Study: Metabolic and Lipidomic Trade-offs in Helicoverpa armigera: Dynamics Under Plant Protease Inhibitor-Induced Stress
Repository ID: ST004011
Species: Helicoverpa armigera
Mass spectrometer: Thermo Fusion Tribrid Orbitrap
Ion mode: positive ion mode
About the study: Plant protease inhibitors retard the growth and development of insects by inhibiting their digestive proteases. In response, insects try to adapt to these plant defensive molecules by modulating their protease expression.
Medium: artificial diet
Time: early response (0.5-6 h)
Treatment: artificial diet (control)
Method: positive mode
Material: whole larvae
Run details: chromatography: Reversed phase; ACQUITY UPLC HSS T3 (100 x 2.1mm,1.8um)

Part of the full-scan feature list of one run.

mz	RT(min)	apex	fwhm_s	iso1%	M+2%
312.1652	14.21	1.1e5	83	-	-
1055.2981	14.24	5.8e5	7	89	-
1054.2964	14.24	5.4e5	9	-	-
949.7852	14.24	2.3e5	11	-	-
914.7287	14.24	2.3e5	5	-	-
771.6473	14.24	2.1e5	7	-	-
577.3661	14.24	7.3e4	14	-	-
920.7699	14.27	5.3e5	5	-	-
821.7332	14.30	9.7e5	14	-	-
211.1836	14.30	3.8e5	12	-	-
489.3136	14.33	4.8e5	10	-	-
950.7863	14.33	4.3e5	10	-	-
217.6884	14.33	3.4e5	14	-	-
224.4449	14.36	9.4e5	12	-	-
918.7026	14.36	6.3e5	12	-	-
970.7169	14.36	6.0e5	14	-	-
754.6920	14.36	5.4e5	14	56	-
888.8614	14.39	1.2e6	10	-	-
958.7857	14.39	8.3e5	9	51	-
889.8505	14.39	7.9e5	9	-	-
1034.8500	14.39	7.5e5	9	-	-
880.7962	14.39	7.2e5	16	-	-
917.7001	14.39	6.4e5	14	-	-
896.6747	14.41	1.1e6	10	-	-
922.7850	14.44	1.1e6	12	-	-
969.7135	14.47	8.5e5	19	-	-
787.6039	14.47	4.4e5	7	-	-
932.8266	14.50	9.0e5	16	78	-
1128.3158	14.50	8.0e5	10	-	-
970.8445	14.50	4.5e5	17	-	-
881.7578	14.59	9.7e5	14	-	-
576.5067	14.59	9.1e5	5	-	-
203.0855	14.59	7.4e5	31	-	-
872.6644	14.59	6.3e5	14	-	-
319.2838	14.59	4.0e5	17	-	-
224.9454	14.62	1.1e6	14	-	-
218.4416	14.62	1.1e6	14	-	-
224.6983	14.62	9.3e5	17	-	-
218.1945	14.62	8.0e5	15	-	-
880.4692	14.62	7.8e5	14	-	-
890.8480	14.62	7.4e5	14	-	-
865.1742	14.62	7.3e5	14	-	-
907.8469	14.62	5.1e5	15	-	-
939.8170	14.62	5.1e5	14	-	-
938.8175	14.62	4.5e5	14	-	-
891.8369	14.62	3.8e5	14	-	-
934.7850	14.62	3.4e5	14	-	-
872.6921	14.64	9.6e5	14	-	-
1036.8654	14.64	3.2e5	14	-	-
960.8008	14.67	4.3e5	17	-	-
221.4075	14.67	3.3e5	14	-	-
866.1636	14.70	4.3e5	14	-	-
898.8534	14.73	1.1e6	7	-	-
782.7233	14.73	6.4e5	12	64	-
224.9489	14.73	5.1e5	14	-	-
218.4450	14.73	4.7e5	15	-	-
973.8609	14.76	8.4e5	9	-	-
972.8601	14.76	7.7e5	12	-	-
949.8638	14.82	7.0e5	17	-	-
868.1560	14.84	6.6e5	10	-	-
212.1938	14.84	2.4e5	14	-	-
867.1668	14.87	1.1e6	10	-	-
882.5076	14.87	9.5e5	12	-	-
936.8023	14.87	5.5e5	16	-	-
893.8276	14.87	4.4e5	9	-	-
212.1913	14.87	3.6e5	14	-	-
225.1986	14.90	1.1e6	19	22	-
218.6984	14.90	1.0e6	14	-	-
218.9455	14.90	1.0e6	17	-	-
225.4494	14.90	6.9e5	16	-	-
892.8399	14.90	6.5e5	10	-	-
908.8707	14.90	6.4e5	10	-	-
883.5225	14.90	6.2e5	10	-	-
218.9489	14.90	6.0e5	16	-	-
962.8180	14.90	5.8e5	11	-	-
857.7595	14.90	5.3e5	9	-	-
900.7217	14.93	7.6e5	17	-	-
225.2022	14.93	7.3e5	14	-	-
854.7288	14.93	6.7e5	14	-	-
225.4527	14.93	3.9e5	16	-	-
900.8682	14.96	9.3e5	12	-	-
948.8577	14.96	9.1e5	31	-	-
940.8332	14.96	4.4e5	12	84	-
853.7263	15.02	1.1e6	17	-	-
1000.8916	15.02	9.7e5	10	93	-
974.8755	15.02	7.8e5	17	77	-
893.7576	15.02	7.0e5	9	-	-
867.7426	15.02	4.7e5	7	-	-
878.7307	15.02	4.6e5	7	-	-
952.8344	15.02	2.1e5	7	-	-
219.4528	15.10	3.0e5	19	-	-
219.4494	15.13	5.9e5	17	-	-
964.8350	15.13	2.0e5	14	-	-
603.5349	15.16	1.0e6	15	37	-
219.1987	15.16	9.6e5	17	-	-
902.7503	15.16	9.5e5	22	-	-
225.7025	15.16	5.8e5	19	-	-
212.6952	15.16	1.7e5	19	-	-
222.4153	15.16	1.3e5	10	-	-
219.2022	15.19	5.4e5	19	-	-
881.8145	15.19	5.3e5	12	-	-
907.8307	15.19	4.1e5	14	-	-
938.8178	15.19	3.8e5	17	-	-
225.7060	15.19	3.6e5	15	-	-
225.9532	15.19	3.5e5	15	-	-
877.8836	15.19	3.4e5	12	-	-
225.9567	15.19	1.9e5	15	-	-
855.7413	15.22	1.2e6	26	84	25
1014.8828	15.22	3.1e5	19	-	-
489.3145	15.25	1.7e5	17	-	-
933.7886	15.28	4.3e5	15	77	-
949.7443	15.28	3.6e5	19	66	-
884.8043	15.28	2.6e5	10	79	-
844.6801	15.28	2.3e5	66	70	-
1002.9053	15.31	1.1e6	12	54	-
976.8894	15.31	6.8e5	14	63	-
895.7749	15.31	6.2e5	9	-	-
894.8289	15.31	4.6e5	10	-	-
869.1555	15.31	3.7e5	10	-	-
869.7569	15.31	3.0e5	9	-	-
975.7594	15.31	2.7e5	10	-	-
921.7892	15.33	3.8e5	10	70	-
878.8603	15.36	9.0e5	16	-	-
968.8622	15.36	6.4e5	14	-	-
605.5504	15.36	4.5e5	14	35	-
860.8056	15.36	1.4e5	18	-	-
219.7024	15.39	3.0e5	19	-	-
930.9031	15.42	3.0e5	12	-	-
951.7565	15.42	2.3e5	21	-	-
226.4570	15.42	1.8e5	14	-	-
226.4605	15.42	1.2e5	16	-	-
232.9614	15.42	8.9e4	11	-	-
904.8999	15.45	4.0e5	12	-	-
879.7680	15.45	3.9e5	10	-	-
977.7757	15.45	3.0e5	21	75	-
226.2064	15.45	2.9e5	17	24	-
969.8655	15.45	2.9e5	17	-	-
1179.0261	15.45	2.5e5	16	98	-
857.7579	15.45	2.2e5	18	-	-
226.2099	15.45	2.0e5	14	-	-
1042.9122	15.45	1.7e5	16	86	-
428.3845	15.45	1.4e5	131	-	-
219.9534	15.45	1.4e5	12	-	-
232.7103	15.45	1.4e5	11	-	-
1030.9387	15.45	1.2e5	11	-	-
232.9643	15.45	8.5e4	11	-	-
886.8229	15.48	6.4e5	23	48	-
871.6983	15.48	6.1e5	56	-	-
1004.9198	15.48	5.4e5	19	71	27
1153.0097	15.48	3.5e5	11	78	-
978.9078	15.48	2.9e5	16	68	-
925.7624	15.48	1.5e5	32	-	-
982.8807	15.51	1.1e6	16	79	-
867.8214	15.54	7.5e5	14	30	-
912.8371	15.54	2.0e5	18	87	-
804.7800	15.54	1.5e5	16	-	-
1087.0013	15.54	1.2e5	16	-	-
1031.9392	15.54	9.7e4	12	-	-
831.8009	15.54	6.0e4	11	-	-
961.8203	15.57	5.9e5	18	83	-
897.7905	15.57	3.6e5	9	-	-
490.4256	15.57	1.5e5	11	-	-
856.8141	15.57	1.2e5	14	84	-
468.3893	15.57	9.1e4	130	-	-
923.8045	15.60	6.8e5	13	59	-
897.7314	15.60	1.0e5	18	-	-
429.3725	15.60	5.5e4	44	-	-
870.6955	15.63	1.0e6	59	-	-
888.8383	15.63	5.5e5	20	63	-
975.8349	15.63	2.9e5	11	81	-
949.8195	15.63	2.5e5	20	52	-
997.8952	15.63	1.4e5	14	-	-
1101.0151	15.63	9.4e4	14	-	-
1018.9367	15.63	7.8e4	18	87	-
992.9200	15.63	7.8e4	11	-	-
906.7943	15.66	3.5e5	11	-	-
915.8575	15.66	2.9e5	18	-	-
1155.0259	15.66	2.7e5	16	87	-
1181.0417	15.66	2.5e5	14	79	-
996.8960	15.66	1.4e5	14	-	-
979.7879	15.66	1.3e5	18	-	-
820.7393	15.66	5.9e4	44	-	-
1075.0003	15.66	4.3e4	11	-	-
1010.9115	15.69	1.1e6	14	93	39
882.8403	15.69	8.0e5	13	25	-
862.8232	15.69	2.3e5	13	60	-
1005.8073	15.69	1.8e5	13	59	-
958.8218	15.69	1.8e5	13	68	-
1129.0106	15.69	1.6e5	13	78	-
932.7930	15.69	1.5e5	16	-	-
1096.9604	15.69	9.2e4	13	-	-
226.7103	15.69	8.9e4	16	-	-
836.8072	15.69	8.1e4	14	81	-
233.4650	15.69	7.1e4	14	-	-
1185.9964	15.69	7.0e4	16	-	-
1159.9815	15.69	6.9e4	20	-	-
1044.9276	15.69	6.8e4	11	-	-
959.8096	15.69	5.8e4	11	-	-
828.6844	15.69	5.2e4	38	-	-
995.7784	15.69	5.1e4	16	-	-
